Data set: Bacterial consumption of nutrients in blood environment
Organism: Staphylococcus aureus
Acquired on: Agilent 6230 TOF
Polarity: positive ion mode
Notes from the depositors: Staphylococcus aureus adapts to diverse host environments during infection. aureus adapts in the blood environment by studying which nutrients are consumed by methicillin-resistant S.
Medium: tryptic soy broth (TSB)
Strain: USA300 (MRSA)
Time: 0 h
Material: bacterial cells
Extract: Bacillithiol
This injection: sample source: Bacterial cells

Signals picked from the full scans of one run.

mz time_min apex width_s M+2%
251.115 17.44 2.0e4 23 -
192.119 17.44 7.6e3 11 -
322.243 17.46 9.3e3 9 -
377.175 17.46 7.1e3 100 -
295.142 17.49 1.5e4 51 -
196.093 17.49 1.4e4 44 -
212.105 17.49 8.5e3 13 -
189.063 17.49 8.4e3 15 -
288.111 17.49 7.1e3 12 -
127.069 17.51 3.2e4 16 -
369.065 17.51 7.4e3 20 -
276.081 17.53 9.9e3 47 -
209.185 17.53 8.3e3 9 -
236.016 17.54 7.1e3 14 -
241.083 17.56 3.3e4 9 -
134.084 17.56 2.3e4 35 -
171.084 17.56 1.7e4 29 -
57.030 17.56 1.4e4 382 -
182.088 17.58 1.6e4 14 -
272.104 17.58 1.1e4 27 -
160.076 17.58 9.3e3 131 -
178.112 17.59 8.2e3 10 -
76.037 17.61 1.7e4 13 -
232.102 17.61 1.3e4 8 -
218.052 17.61 8.0e3 17 -
322.189 17.64 2.1e4 11 -
132.090 17.64 1.5e4 19 -
279.106 17.64 1.2e4 15 -
254.110 17.64 8.2e3 26 -
213.105 17.66 1.6e4 13 -
234.104 17.66 9.5e3 5 -
172.089 17.66 9.2e3 13 -
413.236 17.68 9.1e3 84 -
178.117 17.68 8.2e3 11 -
520.344 17.68 7.9e3 74 -
276.216 17.68 7.4e3 35 -
413.241 17.69 8.8e3 17 -
235.164 17.69 8.3e3 32 -
218.150 17.69 8.2e3 13 -
312.150 17.69 7.4e3 24 -
80.046 17.71 3.1e4 10 -
236.117 17.71 9.6e3 27 -
352.958 17.71 9.1e3 16 -
321.031 17.71 7.9e3 10 -
399.246 17.73 8.1e3 53 -
293.039 17.73 7.4e3 21 -
192.063 17.74 1.0e4 6 -
209.184 17.74 8.5e3 11 -
262.089 17.76 1.5e4 36 -
273.081 17.76 1.0e4 8 -
127.069 17.78 3.3e4 10 -
248.084 17.78 1.4e4 20 -
240.124 17.78 7.9e3 12 -
322.185 17.79 1.9e4 22 -
159.000 17.81 1.4e4 15 -
204.024 17.81 1.0e4 37 -
145.007 17.81 7.2e3 43 -
67.522 17.81 7.0e3 126 -
337.054 17.83 1.4e4 121 -
189.060 17.83 8.6e3 20 -
241.082 17.84 3.3e4 13 -
171.086 17.84 1.9e4 9 -
273.088 17.84 1.1e4 6 -
264.099 17.84 7.4e3 14 -
235.098 17.86 1.5e4 14 -
297.147 17.86 9.6e3 15 -
182.085 17.88 1.6e4 4 -
305.110 17.88 9.3e3 125 -
248.082 17.89 1.4e4 23 -
276.087 17.89 9.6e3 7 -
219.131 17.91 7.8e3 5 -
215.115 17.93 2.3e4 31 -
233.071 17.93 2.0e4 87 -
281.141 17.93 1.2e4 10 -
234.110 17.93 1.2e4 19 -
287.091 17.93 1.1e4 36 -
276.991 17.93 9.8e3 117 -
288.110 17.93 7.2e3 22 -
161.128 17.94 1.6e4 370 -
209.187 17.94 8.4e3 7 -
322.190 17.96 2.0e4 19 -
285.111 17.96 1.3e4 12 -
287.093 17.98 1.2e4 42 -
313.161 17.98 9.6e3 85 -
182.090 17.99 1.5e4 5 -
188.128 17.99 1.0e4 39 -
200.011 18.01 2.6e4 90 -
158.995 18.01 1.6e4 17 -
262.086 18.01 1.4e4 21 -
192.067 18.01 1.2e4 45 -
115.080 18.01 1.2e4 34 -
158.009 18.01 1.1e4 350 -
254.111 18.01 7.9e3 7 -
171.089 18.03 2.0e4 11 -
232.106 18.03 1.6e4 47 -
235.102 18.04 1.6e4 11 -
218.149 18.04 9.6e3 59 -
132.090 18.06 1.6e4 24 -
219.131 18.06 8.9e3 22 -
235.164 18.06 8.6e3 9 -
224.101 18.08 9.1e3 23 -
322.184 18.11 1.7e4 11 -
177.086 18.11 1.3e4 31 -
279.106 18.11 1.2e4 19 -
218.048 18.11 8.1e3 33 -
307.123 18.13 1.2e4 80 -
273.080 18.13 1.0e4 6 -
276.083 18.14 1.1e4 50 -
276.215 18.14 7.2e3 20 -
160.077 18.16 9.5e3 12 -
412.957 18.16 7.3e3 12 -
241.085 18.18 3.2e4 21 -
182.087 18.18 1.8e4 43 -
285.115 18.18 1.5e4 49 -
279.112 18.18 1.1e4 11 -
187.006 18.18 9.0e3 6 -
302.971 18.19 1.1e4 14 -
216.086 18.19 9.0e3 11 -
264.099 18.19 7.1e3 16 -
270.114 18.21 1.5e4 107 -
352.956 18.21 9.9e3 37 -
198.107 18.24 1.9e4 131 -
159.000 18.24 1.5e4 12 -
273.086 18.24 1.0e4 8 -
224.104 18.24 7.7e3 12 -
316.977 18.24 7.4e3 7 -
199.090 18.26 1.4e4 41 -
248.086 18.26 1.3e4 16 -
189.066 18.26 7.5e3 6 -
296.151 18.26 7.4e3 22 -
150.570 18.26 7.1e3 140 -
362.975 18.28 9.8e3 106 -
212.104 18.28 9.4e3 38 -
277.175 18.28 7.4e3 37 -
147.004 18.28 7.3e3 12 -
263.090 18.29 2.2e4 71 -
297.152 18.29 1.0e4 33 -
204.023 18.29 1.0e4 26 -
322.190 18.33 1.9e4 9 -
127.069 18.34 3.2e4 12 -
189.061 18.34 8.1e3 16 -
68.019 18.34 7.2e3 276 -
241.041 18.36 2.8e4 9 -
112.549 18.36 1.5e4 9 -
235.164 18.36 8.1e3 11 -
192.119 18.36 7.3e3 22 -
200.009 18.38 2.4e4 14 -
236.121 18.38 9.8e3 12 -
160.075 18.38 8.3e3 6 -
224.100 18.39 8.1e3 10 -
285.116 18.41 1.5e4 58 -
520.344 18.41 7.4e3 12 -
312.154 18.41 7.2e3 31 -
241.088 18.43 3.4e4 16 -
210.098 18.43 2.1e4 72 -
293.134 18.43 1.7e4 12 -
154.073 18.43 7.1e3 61 -
213.106 18.44 1.6e4 7 -
158.995 18.44 1.4e4 4 -
234.111 18.44 1.3e4 77 -
252.990 18.44 9.8e3 48 -
312.150 18.44 7.3e3 13 -
171.088 18.46 2.0e4 24 -
322.185 18.48 1.9e4 10 -
270.116 18.48 1.3e4 13 -
115.081 18.49 1.3e4 16 -
175.034 18.49 9.7e3 45 -
172.086 18.49 9.7e3 91 -
412.960 18.49 7.1e3 23 -
157.021 18.51 1.7e4 76 -
316.977 18.51 8.1e3 11 -
293.130 18.53 1.8e4 13 -
158.998 18.53 1.5e4 10 -
142.068 18.53 1.2e4 44 -
147.001 18.53 8.7e3 133 -
232.108 18.54 1.5e4 8 -
248.085 18.54 1.3e4 7 -
219.053 18.54 8.1e3 12 -
213.110 18.56 1.6e4 19 -
262.088 18.56 1.5e4 18 -
236.120 18.56 9.9e3 13 -
321.026 18.56 8.9e3 28 -
270.115 18.58 1.5e4 27 -
277.105 18.58 1.1e4 9 -
399.244 18.58 7.7e3 33 -
235.099 18.59 1.6e4 10 -
305.113 18.59 1.0e4 55 -
327.151 18.59 9.5e3 49 -
132.087 18.61 1.6e4 15 -
297.156 18.61 1.1e4 16 -
287.094 18.61 1.1e4 18 -
254.113 18.61 8.9e3 16 -
288.114 18.61 7.9e3 36 -
252.992 18.61 7.6e3 8 -
276.086 18.63 1.1e4 10 -
189.057 18.63 9.4e3 10 -
322.190 18.64 1.8e4 13 -
196.093 18.64 1.2e4 47 -
237.221 18.64 7.8e3 38 -
200.011 18.66 2.4e4 20 -
210.101 18.66 2.1e4 9 -
171.086 18.66 1.9e4 18 -
204.022 18.66 1.1e4 43 -
109.537 18.66 7.6e3 19 -
219.057 18.68 9.5e3 16 -
76.038 18.69 2.0e4 124 -
279.114 18.69 1.3e4 36 -
399.248 18.69 8.3e3 9 -
213.106 18.71 1.7e4 19 -
232.151 18.71 9.7e3 12 -
132.091 18.73 1.6e4 12 -
323.161 18.73 8.7e3 9 -
224.104 18.73 8.0e3 39 -
172.089 18.74 1.0e4 30 -
212.103 18.76 1.2e4 46 -
175.036 18.76 9.5e3 23 -
321.027 18.76 8.8e3 53 -
172.086 18.76 8.6e3 8 -
412.961 18.76 7.4e3 24 -
315.028 18.78 1.2e4 179 -
303.096 18.79 1.1e4 20 -
134.084 18.81 2.3e4 16 -
171.088 18.83 2.1e4 29 -
198.106 18.83 2.0e4 40 -
293.133 18.83 1.9e4 20 -
352.956 18.83 1.0e4 38 -
322.241 18.83 8.6e3 5 -
80.046 18.86 3.1e4 58 -
273.087 18.86 1.2e4 22 -
182.087 18.88 1.9e4 56 -
157.022 18.88 1.6e4 17 -
327.075 18.88 1.1e4 314 -
276.088 18.88 1.0e4 8 -
150.570 18.88 7.0e3 22 -
210.101 18.89 2.1e4 7 -
178.113 18.89 8.0e3 8 -
277.175 18.89 7.6e3 23 -
312.152 18.91 9.3e3 24 -
236.120 18.94 1.0e4 8 -
291.103 18.94 1.0e4 110 -
323.165 18.94 8.1e3 6 -
219.138 18.94 8.1e3 14 -
322.184 18.96 1.9e4 19 -
246.125 18.96 1.5e4 71 -
279.117 18.96 1.4e4 5 -
236.019 18.96 7.6e3 14 -
279.216 18.96 7.3e3 74 -
200.010 18.98 2.5e4 27 -
248.084 18.98 1.3e4 25 -
362.976 18.98 9.5e3 51 -
345.011 18.98 7.7e3 7 -
189.060 18.99 8.5e3 9 -
224.101 19.01 8.2e3 24 -
127.069 19.03 3.3e4 13 -
246.066 19.03 2.4e4 14 -
171.085 19.03 1.9e4 28 -
276.084 19.03 1.1e4 6 -
319.137 19.03 7.0e3 21 -
277.174 19.06 7.7e3 14 -
233.072 19.08 1.9e4 15 -
163.580 19.08 1.0e4 7 -
325.161 19.09 8.5e3 65 -
200.013 19.11 2.2e4 10 -
297.155 19.11 1.2e4 42 -
113.049 19.11 1.2e4 138 -
219.053 19.11 9.1e3 10 -
316.977 19.11 7.9e3 36 -
199.091 19.13 1.2e4 53 -
115.080 19.13 1.2e4 13 -
142.067 19.13 1.0e4 14 -
323.159 19.13 9.4e3 8 -
213.106 19.14 1.7e4 10 -
218.147 19.14 9.2e3 67 -
277.179 19.16 8.3e3 11 -
157.021 19.18 1.8e4 75 -
246.124 19.18 1.6e4 7 -
192.071 19.18 1.1e4 12 -
108.106 19.18 1.0e4 39 -
236.119 19.18 9.4e3 8 -
254.113 19.18 9.2e3 39 -
278.207 19.19 2.1e4 34 -
321.031 19.19 8.0e3 8 -
276.215 19.19 7.9e3 61 -
160.077 19.21 9.4e3 61 -
413.233 19.21 9.3e3 19 -
325.038 19.21 7.3e3 19 -
232.102 19.23 1.6e4 7 -
280.162 19.24 9.9e3 12 -
127.068 19.26 3.4e4 8 -
248.090 19.26 1.3e4 8 -
337.050 19.26 1.2e4 7 -
276.084 19.26 1.0e4 9 -
232.151 19.26 9.3e3 25 -
307.128 19.28 1.3e4 159 -
234.114 19.28 1.3e4 14 -
189.062 19.28 8.9e3 23 -
252.991 19.28 8.7e3 39 -
412.964 19.28 7.6e3 31 -
399.245 19.29 8.4e3 72 -
150.569 19.29 7.2e3 49 -
295.208 19.31 2.3e4 174 -
104.061 19.31 1.0e4 63 -
218.048 19.31 8.1e3 47 -
236.020 19.31 7.5e3 4 -
246.065 19.33 2.5e4 20 -
287.094 19.33 1.1e4 21 -
293.136 19.34 2.0e4 37 -
285.117 19.34 1.6e4 56 -
132.089 19.34 1.5e4 25 -
158.994 19.34 1.5e4 13 -
216.082 19.34 1.0e4 17 -
218.151 19.34 8.4e3 10 -
262.086 19.36 1.4e4 44 -
303.095 19.36 1.1e4 66 -
109.535 19.36 7.2e3 21 -
196.092 19.38 1.2e4 38 -
142.068 19.39 1.1e4 8 -
254.117 19.39 9.2e3 16 -
262.090 19.41 1.5e4 10 -
381.210 19.41 7.4e3 19 -
281.142 19.43 1.4e4 49 -
413.238 19.43 9.1e3 14 -
218.055 19.43 7.5e3 7 -
200.006 19.44 2.3e4 18 -
233.074 19.44 1.9e4 9 -
235.101 19.44 1.7e4 28 -
234.110 19.44 1.4e4 15 -
280.158 19.44 9.2e3 6 -
252.988 19.44 8.5e3 8 -
248.090 19.46 1.3e4 5 -
177.088 19.46 1.3e4 18 -
277.113 19.46 1.1e4 24 -
287.094 19.48 1.0e4 31 -
224.106 19.48 8.2e3 11 -
276.216 19.48 8.0e3 30 -
339.207 19.48 7.8e3 6 -
134.084 19.49 2.3e4 8 -
170.073 19.49 1.6e4 242 -
313.998 19.49 1.3e4 221 -
236.122 19.49 1.1e4 25 -
212.104 19.49 9.9e3 18 -
288.113 19.49 8.4e3 60 -
377.981 19.49 7.4e3 302 -
322.190 19.51 2.1e4 44 -
280.166 19.51 1.0e4 10 -
219.055 19.51 9.5e3 20 -
316.977 19.51 8.0e3 52 -
490.227 19.51 7.1e3 87 -
278.213 19.53 1.9e4 9 -
132.085 19.53 1.4e4 10 -
160.074 19.53 7.8e3 10 -
196.095 19.54 1.4e4 21 -
121.555 19.54 1.3e4 81 -
175.041 19.54 9.0e3 17 -
362.974 19.54 8.5e3 11 -
236.019 19.54 7.1e3 18 -
182.085 19.56 1.8e4 17 -
115.081 19.56 1.1e4 6 -
216.082 19.56 9.6e3 7 -
413.233 19.56 8.7e3 11 -
323.159 19.58 1.0e4 19 -
240.126 19.59 1.1e4 86 -
321.027 19.62 8.3e3 21 -
293.131 19.64 2.1e4 15 -
216.088 19.64 1.0e4 27 -
236.117 19.64 1.0e4 12 -
270.115 19.66 1.5e4 41 -
175.033 19.66 9.9e3 5 -
219.053 19.66 7.9e3 8 -
232.101 19.72 1.5e4 18 -
126.567 19.72 7.1e3 69 -
228.097 19.74 3.0e4 100 -
305.114 19.74 8.3e3 16 -
233.071 19.76 2.1e4 8 -
172.089 19.76 1.1e4 12 -
252.991 19.76 9.4e3 16 -
293.136 19.77 2.1e4 20 -
281.138 19.77 1.4e4 14 -
172.029 19.77 1.4e4 15 -
291.109 19.77 1.0e4 34 -
254.115 19.79 9.9e3 7 -
200.012 19.81 2.3e4 9 -
262.087 19.81 1.5e4 20 -
178.117 19.81 9.5e3 16 -
134.084 19.84 2.4e4 21 -
234.113 19.86 1.4e4 32 -
192.066 19.86 1.2e4 12 -
160.074 19.86 8.9e3 6 -
276.989 19.86 8.5e3 12 -
288.107 19.86 7.0e3 6 -
319.138 19.87 7.1e3 39 -
453.214 19.87 7.1e3 275 -
295.206 19.89 2.3e4 31 -
210.099 19.89 2.3e4 229 -
322.184 19.89 1.9e4 11 -
248.086 19.89 1.3e4 40 -
196.095 19.89 1.3e4 10 -
189.063 19.89 8.8e3 20 -
321.029 19.89 8.4e3 15 -
246.065 19.91 2.5e4 54 -
